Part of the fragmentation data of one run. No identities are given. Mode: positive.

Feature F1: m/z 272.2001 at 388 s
peaks = {135.118: 12, 144.040: 9, 147.070: 8, 149.874: 5, 159.067: 48, 172.070: 13, 173.084: 9, 174.080: 7, 175.057: 16, 177.036: 7, 184.076: 9, 185.081: 26, 186.076: 8, 199.107: 8, 213.096: 7, 256.156: 6, 270.184: 82, 272.197: 100}

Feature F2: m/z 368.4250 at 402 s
peaks = {150.022: 32, 169.104: 59, 175.057: 45, 175.150: 42, 205.206: 38, 226.246: 37, 268.268: 100, 324.326: 30, 365.302: 30}

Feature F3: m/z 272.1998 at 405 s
peaks = {133.059: 4, 146.052: 7, 159.066: 41, 160.075: 4, 168.078: 5, 170.067: 5, 171.074: 6, 172.082: 14, 173.082: 18, 175.060: 11, 184.076: 47, 185.084: 26, 186.070: 5, 187.089: 7, 188.067: 5, 198.085: 6, 212.074: 5, 255.077: 5, 270.182: 41, 270.300: 5, 272.200: 100}

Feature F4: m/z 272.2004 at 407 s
peaks = {128.049: 3, 146.870: 5, 158.075: 3, 159.067: 21, 160.061: 4, 162.055: 3, 170.059: 3, 172.078: 23, 173.081: 6, 174.080: 3, 175.057: 4, 184.075: 25, 185.083: 11, 187.098: 7, 188.067: 3, 222.123: 4, 270.190: 20, 272.200: 100}

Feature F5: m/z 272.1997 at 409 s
peaks = {130.058: 6, 144.033: 8, 145.049: 9, 146.060: 7, 159.070: 27, 160.069: 26, 172.074: 42, 173.085: 7, 175.065: 19, 176.071: 7, 183.066: 8, 184.076: 42, 185.086: 13, 186.086: 34, 188.077: 5, 196.982: 6, 198.101: 5, 204.094: 5, 270.185: 37, 272.201: 100}

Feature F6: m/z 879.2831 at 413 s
peaks = {116.053: 10, 128.144: 4, 172.114: 21, 268.023: 3, 286.036: 8, 288.030: 3, 471.107: 100, 472.107: 24, 473.103: 44, 474.106: 4}

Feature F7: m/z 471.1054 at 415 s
peaks = {116.051: 37, 128.143: 9, 136.113: 9, 172.112: 100, 173.118: 23, 174.114: 9, 185.081: 9, 191.051: 11, 200.071: 7, 217.117: 11, 237.111: 8, 256.137: 9, 270.020: 8, 279.902: 6, 285.023: 9, 285.163: 8, 317.947: 6, 329.681: 10, 341.297: 8, 429.297: 7, 469.373: 14, 471.099: 18}

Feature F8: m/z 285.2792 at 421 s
peaks = {104.049: 5, 146.057: 8, 147.069: 24, 159.064: 17, 160.069: 9, 174.050: 9, 175.061: 40, 176.062: 10, 183.066: 6, 184.076: 10, 186.056: 100, 187.055: 17, 188.071: 23, 189.075: 7, 198.090: 6, 199.102: 5, 200.073: 16, 201.077: 17, 202.083: 16, 224.103: 6, 240.153: 4, 268.169: 5}

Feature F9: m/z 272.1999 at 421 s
peaks = {94.947: 4, 130.062: 5, 158.059: 4, 159.067: 47, 160.074: 6, 168.078: 5, 169.086: 10, 172.078: 18, 173.081: 10, 175.069: 7, 176.079: 4, 184.076: 35, 185.084: 7, 186.083: 7, 193.091: 4, 198.092: 7, 199.107: 4, 200.107: 7, 260.202: 4, 270.184: 36, 272.201: 100}

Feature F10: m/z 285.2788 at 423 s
peaks = {117.065: 6, 145.057: 7, 146.059: 17, 159.075: 8, 162.054: 10, 172.070: 7, 174.056: 8, 175.062: 64, 176.063: 12, 178.056: 6, 183.066: 8, 185.081: 7, 186.055: 100, 187.054: 7, 188.070: 31, 189.077: 21, 198.089: 7, 200.076: 11, 201.030: 8, 215.093: 10, 269.172: 7, 272.203: 9}

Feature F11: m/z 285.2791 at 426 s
peaks = {130.062: 5, 146.058: 13, 147.065: 14, 159.064: 13, 160.069: 5, 174.057: 29, 175.063: 44, 176.063: 10, 181.088: 4, 183.069: 8, 184.081: 6, 186.055: 100, 187.057: 14, 188.073: 16, 198.096: 4, 200.074: 19, 202.090: 13, 203.087: 9, 214.085: 8, 226.122: 6, 228.900: 4, 270.188: 5}

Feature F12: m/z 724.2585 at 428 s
peaks = {263.080: 4, 349.056: 4, 359.050: 7, 399.074: 8, 415.104: 8, 417.108: 6, 431.096: 3, 435.118: 3, 549.199: 4, 612.126: 3, 627.175: 3, 667.204: 14, 668.213: 4, 669.213: 4, 683.234: 100, 684.236: 27, 685.236: 44, 686.243: 11, 695.514: 3, 701.242: 3, 721.346: 4, 722.352: 3}

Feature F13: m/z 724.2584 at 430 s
peaks = {241.190: 3, 263.084: 4, 279.116: 5, 333.042: 7, 359.043: 4, 360.047: 3, 361.038: 3, 399.074: 5, 401.079: 3, 415.113: 3, 416.101: 3, 611.151: 3, 627.174: 6, 628.191: 3, 629.172: 3, 667.196: 10, 668.210: 7, 669.194: 6, 683.233: 100, 684.236: 30, 685.231: 45, 686.236: 10}

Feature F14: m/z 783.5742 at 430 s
peaks = {122.102: 3, 160.077: 3, 273.182: 2, 281.174: 3, 286.174: 3, 288.196: 5, 301.144: 4, 302.168: 2, 314.219: 4, 389.345: 2, 393.300: 100, 393.719: 2, 394.299: 17, 395.299: 4, 413.268: 47, 414.265: 16, 431.283: 3, 432.274: 3, 449.417: 3, 501.403: 3, 570.378: 3, 641.583: 2}

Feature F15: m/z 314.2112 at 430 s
peaks = {107.986: 8, 128.056: 9, 146.061: 22, 147.063: 20, 158.052: 6, 159.067: 10, 162.056: 6, 168.086: 9, 174.123: 8, 175.063: 34, 176.063: 19, 184.077: 12, 185.081: 9, 187.177: 6, 188.074: 18, 199.090: 7, 200.062: 8, 227.081: 7, 229.103: 6, 312.225: 6, 312.337: 11, 314.210: 100}

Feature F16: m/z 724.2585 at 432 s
peaks = {241.195: 9, 260.168: 9, 263.080: 6, 302.989: 11, 309.167: 6, 314.197: 7, 330.272: 6, 333.037: 6, 359.046: 12, 399.076: 7, 415.106: 12, 417.102: 14, 433.120: 14, 434.118: 9, 549.215: 6, 627.178: 7, 667.210: 23, 669.206: 7, 683.234: 100, 684.241: 48, 685.236: 62, 686.237: 29}

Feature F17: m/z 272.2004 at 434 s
peaks = {132.039: 3, 159.071: 23, 160.067: 6, 162.051: 4, 168.083: 3, 169.088: 3, 172.079: 12, 173.080: 7, 174.098: 3, 175.062: 16, 183.061: 4, 184.075: 18, 185.083: 12, 186.089: 10, 188.065: 5, 189.074: 4, 197.089: 3, 198.093: 4, 257.138: 3, 268.170: 3, 270.189: 25, 272.203: 100}

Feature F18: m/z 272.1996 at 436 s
peaks = {146.052: 9, 158.068: 6, 159.067: 52, 160.080: 3, 162.051: 7, 172.076: 25, 173.073: 3, 175.063: 14, 176.071: 9, 184.076: 22, 185.083: 21, 186.080: 8, 187.081: 4, 198.087: 7, 200.107: 4, 202.096: 3, 213.079: 3, 214.131: 4, 215.121: 3, 258.181: 6, 270.186: 36, 272.201: 100}

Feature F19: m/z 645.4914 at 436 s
peaks = {227.081: 4, 229.151: 5, 241.173: 4, 260.162: 14, 262.171: 4, 285.271: 5, 286.187: 4, 308.237: 4, 335.342: 4, 425.331: 4, 471.104: 3, 474.166: 4, 508.306: 4, 535.343: 5, 552.602: 4, 601.349: 6, 633.360: 3, 643.330: 3, 643.513: 2, 645.496: 100}

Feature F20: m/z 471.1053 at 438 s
peaks = {95.083: 2, 116.046: 3, 172.114: 25, 174.105: 2, 192.967: 2, 255.168: 2, 272.192: 2, 286.038: 4, 288.035: 5, 305.724: 2, 368.342: 4, 369.383: 2, 430.314: 2, 469.388: 100, 471.100: 3}

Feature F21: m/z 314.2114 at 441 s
peaks = {159.069: 14, 161.046: 6, 162.050: 12, 170.087: 6, 172.079: 8, 174.063: 7, 175.060: 47, 176.070: 13, 184.075: 18, 186.061: 8, 187.071: 13, 188.068: 19, 198.091: 7, 199.097: 6, 201.072: 6, 212.104: 7, 230.106: 9, 256.135: 9, 281.289: 6, 312.201: 9, 312.360: 10, 314.208: 100}

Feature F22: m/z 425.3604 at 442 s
peaks = {163.173: 2, 177.155: 3, 198.119: 2, 235.084: 4, 263.152: 2, 294.167: 2, 336.205: 2, 350.245: 2, 351.238: 2, 365.287: 3, 391.266: 4, 393.283: 2, 394.278: 3, 407.301: 11, 408.322: 3, 413.362: 3, 423.323: 70, 425.359: 100}

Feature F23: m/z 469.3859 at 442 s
peaks = {99.084: 7, 110.103: 6, 116.053: 22, 160.990: 5, 163.002: 7, 172.116: 43, 173.115: 6, 183.092: 5, 192.012: 6, 217.032: 6, 249.267: 8, 253.035: 5, 260.151: 7, 286.031: 9, 288.044: 5, 302.290: 7, 438.164: 10, 445.304: 6, 466.376: 8, 466.533: 6, 467.385: 6, 469.385: 100}

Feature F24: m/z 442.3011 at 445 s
peaks = {126.059: 29, 163.138: 38, 170.999: 35, 189.021: 29, 190.030: 43, 225.106: 27, 261.263: 29, 275.283: 24, 315.167: 100, 316.160: 40, 357.114: 30, 361.342: 31, 388.314: 35, 439.343: 55, 440.333: 19, 442.299: 85}

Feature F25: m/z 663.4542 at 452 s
peaks = {251.044: 6, 307.107: 9, 311.287: 3, 327.083: 4, 328.075: 5, 363.167: 4, 383.136: 49, 384.143: 9, 385.292: 3, 439.201: 53, 440.201: 21, 485.866: 3, 495.264: 100, 496.264: 42, 497.275: 5, 551.327: 59, 552.337: 27, 553.327: 3, 607.393: 32, 608.386: 13, 609.396: 5, 663.447: 5}

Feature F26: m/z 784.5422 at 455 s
peaks = {122.095: 100, 123.097: 13, 124.087: 14, 383.143: 2, 439.218: 3, 453.804: 4, 551.312: 6, 607.388: 5, 608.408: 2, 663.455: 3}

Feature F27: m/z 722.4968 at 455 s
peaks = {307.096: 11, 383.134: 12, 384.137: 7, 387.660: 11, 439.197: 56, 440.205: 12, 495.263: 94, 496.267: 37, 497.260: 10, 551.326: 67, 552.334: 17, 584.052: 10, 607.388: 57, 608.397: 14, 609.404: 9, 614.982: 6, 663.454: 17, 664.453: 17, 665.474: 10, 683.278: 7, 685.438: 100, 686.428: 13}

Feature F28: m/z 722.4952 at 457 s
peaks = {307.108: 9, 378.232: 8, 383.143: 16, 439.209: 60, 440.211: 17, 459.978: 8, 475.305: 8, 494.477: 7, 495.266: 76, 496.266: 21, 497.273: 11, 551.324: 42, 552.328: 26, 553.332: 9, 607.394: 64, 608.416: 17, 609.396: 9, 663.460: 16, 664.472: 15, 685.432: 100, 686.474: 11, 687.419: 7}

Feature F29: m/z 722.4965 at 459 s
peaks = {363.183: 7, 364.158: 5, 372.747: 4, 383.139: 17, 439.204: 21, 440.204: 16, 471.088: 5, 495.265: 46, 496.270: 15, 497.255: 4, 551.326: 32, 552.322: 13, 553.320: 10, 607.393: 31, 608.864: 4, 609.389: 6, 663.456: 15, 664.443: 6, 666.472: 4, 685.433: 100, 686.433: 19, 697.548: 4}

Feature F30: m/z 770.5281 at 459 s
peaks = {74.091: 8, 102.125: 9, 108.078: 100, 109.086: 12, 400.236: 6, 551.374: 6, 574.556: 6, 607.418: 12, 661.463: 5, 685.441: 7, 686.442: 4, 725.361: 6, 727.378: 8}

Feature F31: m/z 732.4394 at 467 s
peaks = {159.063: 9, 161.128: 3, 172.080: 4, 174.140: 3, 191.143: 6, 258.151: 8, 259.151: 4, 338.114: 8, 347.139: 4, 403.211: 6, 426.184: 9, 459.264: 6, 470.219: 10, 506.784: 3, 508.261: 5, 526.275: 41, 527.273: 12, 528.279: 4, 574.272: 4, 676.380: 16, 677.389: 4, 732.440: 100}

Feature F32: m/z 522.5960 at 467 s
peaks = {184.077: 4, 253.177: 6, 260.162: 7, 261.160: 5, 270.315: 5, 271.331: 5, 296.346: 4, 298.351: 10, 481.075: 7, 520.314: 6, 522.598: 100}

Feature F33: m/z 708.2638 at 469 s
peaks = {279.111: 7, 299.026: 5, 301.022: 4, 315.054: 9, 317.031: 4, 333.061: 10, 383.079: 13, 415.107: 5, 433.123: 10, 434.131: 4, 435.121: 5, 461.062: 5, 479.075: 5, 597.161: 4, 651.201: 33, 652.198: 4, 653.201: 8, 667.238: 100, 668.242: 35, 669.235: 47, 670.226: 14, 685.249: 8}

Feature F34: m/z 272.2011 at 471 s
peaks = {120.042: 18, 159.067: 71, 160.077: 21, 172.074: 43, 173.090: 19, 175.053: 27, 184.077: 100, 185.078: 26, 186.053: 13, 201.073: 24, 202.086: 15, 226.160: 14, 256.147: 13, 270.185: 85}

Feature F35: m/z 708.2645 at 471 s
peaks = {148.116: 10, 211.166: 8, 279.124: 19, 286.186: 8, 288.195: 11, 292.987: 10, 309.278: 9, 333.033: 10, 389.257: 18, 401.321: 9, 415.108: 14, 433.122: 15, 435.114: 10, 445.022: 8, 495.279: 11, 551.329: 11, 561.417: 11, 607.379: 9, 651.198: 20, 667.234: 100, 668.233: 37, 669.234: 27}

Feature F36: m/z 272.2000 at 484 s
peaks = {146.060: 31, 158.092: 17, 159.066: 90, 160.069: 29, 162.051: 21, 172.075: 54, 173.073: 26, 175.070: 58, 184.076: 100, 185.084: 53, 186.093: 46, 198.134: 23, 228.148: 20, 270.180: 87}

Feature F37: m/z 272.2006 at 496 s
peaks = {130.069: 4, 145.060: 7, 146.067: 6, 159.069: 21, 160.069: 21, 172.079: 27, 174.021: 8, 175.063: 12, 184.074: 11, 185.079: 20, 186.094: 7, 189.082: 6, 213.125: 7, 269.214: 5, 270.183: 25, 272.201: 100}

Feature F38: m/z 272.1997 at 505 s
peaks = {130.076: 4, 156.070: 6, 159.069: 29, 160.072: 8, 168.089: 4, 172.075: 12, 173.081: 8, 175.066: 5, 184.074: 25, 185.085: 12, 186.085: 9, 268.295: 5, 270.183: 27, 272.200: 100}

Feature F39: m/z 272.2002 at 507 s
peaks = {130.068: 4, 159.067: 56, 160.072: 11, 172.070: 13, 173.072: 4, 174.055: 4, 175.060: 6, 184.075: 28, 185.078: 23, 186.055: 7, 188.071: 3, 198.092: 12, 199.098: 3, 228.147: 5, 270.185: 48, 270.312: 5, 272.200: 100}

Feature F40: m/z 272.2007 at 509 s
peaks = {130.066: 4, 135.000: 4, 158.003: 6, 158.059: 5, 159.065: 48, 160.067: 12, 162.059: 5, 168.078: 5, 172.078: 21, 173.072: 10, 174.089: 5, 180.077: 4, 184.073: 19, 185.081: 16, 186.090: 9, 188.076: 4, 193.942: 4, 198.092: 10, 199.084: 7, 201.082: 6, 270.184: 33, 272.198: 100}

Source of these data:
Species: Pseudomonas aeruginosa
Mass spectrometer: microTOF LC
Extract: ethyl acetate/methanol
Strain: PA14
Genotype: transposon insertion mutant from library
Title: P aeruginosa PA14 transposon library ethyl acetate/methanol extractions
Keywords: proteomics
